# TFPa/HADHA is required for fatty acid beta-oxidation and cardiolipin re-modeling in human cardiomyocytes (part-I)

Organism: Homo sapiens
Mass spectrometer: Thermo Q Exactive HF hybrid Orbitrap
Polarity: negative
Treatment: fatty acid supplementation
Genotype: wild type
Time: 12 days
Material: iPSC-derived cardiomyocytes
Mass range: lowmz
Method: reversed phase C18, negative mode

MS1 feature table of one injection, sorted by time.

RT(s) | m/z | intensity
68 | 127.000 | 7.2e5
68 | 144.019 | 1.4e5
69 | 123.055 | 1.2e5
69 | 146.024 | 1.1e5
70 | 134.894 | 9.3e5
70 | 132.019 | 5.2e5
70 | 130.040 | 4.4e5
70 | 431.193 | 1.8e5
70 | 106.040 | 6.1e5
70 | 134.035 | 2.8e5
70 | 144.915 | 1.1e5
70 | 283.969 | 1.0e5
71 | 524.234 | 1.4e5
71 | 614.269 | 1.2e5
72 | 522.237 | 3.5e5
72 | 486.260 | 2.3e5
72 | 628.285 | 2.2e5
72 | 532.266 | 2.1e5
72 | 951.547 | 1.8e5
72 | 160.973 | 1.1e5
72 | 546.282 | 6.5e5
72 | 549.256 | 2.9e5
72 | 604.241 | 1.6e5
72 | 431.302 | 1.6e5
72 | 929.564 | 1.5e5
72 | 116.069 | 1.4e5
72 | 136.051 | 1.4e5
72 | 450.167 | 1.1e5
72 | 143.024 | 1.1e5
73 | 118.040 | 5.1e5
73 | 122.035 | 2.5e5
73 | 473.283 | 1.3e5
75 | 212.090 | 4.4e5
75 | 112.984 | 1.9e5
77 | 301.160 | 4.8e5
77 | 458.349 | 3.2e5
77 | 212.022 | 2.8e5
77 | 120.056 | 4.8e5
77 | 344.281 | 2.7e5
77 | 208.350 | 1.2e5
78 | 212.128 | 5.9e5
79 | 211.228 | 1.5e5
79 | 212.926 | 1.4e5
79 | 299.202 | 2.0e5
79 | 215.896 | 1.1e5
80 | 301.217 | 2.0e5
80 | 208.354 | 1.1e5
80 | 122.035 | 2.3e5
80 | 530.302 | 1.2e5
80 | 143.035 | 1.1e5
80 | 132.019 | 5.4e5
80 | 540.331 | 3.4e5
80 | 599.321 | 3.1e5
81 | 118.003 | 1.8e5
81 | 452.278 | 1.7e5
81 | 580.362 | 1.1e5
82 | 181.009 | 1.2e5
82 | 141.000 | 4.5e5
82 | 222.936 | 1.3e5
83 | 127.000 | 7.5e5
83 | 218.006 | 1.3e5
83 | 212.097 | 1.3e5
83 | 187.097 | 1.2e5
83 | 121.943 | 1.7e5
83 | 266.179 | 1.4e5
84 | 116.933 | 2.2e5
84 | 123.901 | 1.1e5
84 | 212.132 | 6.8e5
85 | 301.166 | 1.2e5
85 | 277.217 | 5.5e5
85 | 361.187 | 1.6e5
85 | 470.349 | 1.2e5
86 | 109.040 | 3.9e5
86 | 484.365 | 3.3e5
86 | 116.971 | 2.8e5
87 | 132.019 | 5.6e5
87 | 328.984 | 1.2e5
87 | 223.020 | 1.1e5
87 | 119.946 | 4.7e5
87 | 120.056 | 4.1e5
87 | 489.260 | 2.4e5
87 | 143.990 | 2.4e5
87 | 304.940 | 1.1e5
88 | 171.102 | 2.6e5
88 | 212.056 | 2.2e5
89 | 580.363 | 2.0e5
89 | 127.000 | 7.0e5
89 | 212.052 | 1.2e5
90 | 212.017 | 6.6e5
90 | 568.363 | 5.9e5
90 | 554.346 | 2.0e5
90 | 478.294 | 1.9e5
90 | 157.086 | 1.2e5
91 | 212.014 | 3.4e5
91 | 120.056 | 4.4e5
92 | 142.019 | 1.9e5
92 | 116.933 | 1.2e5
93 | 212.129 | 6.0e5
93 | 327.233 | 1.5e5
93 | 431.193 | 1.5e5
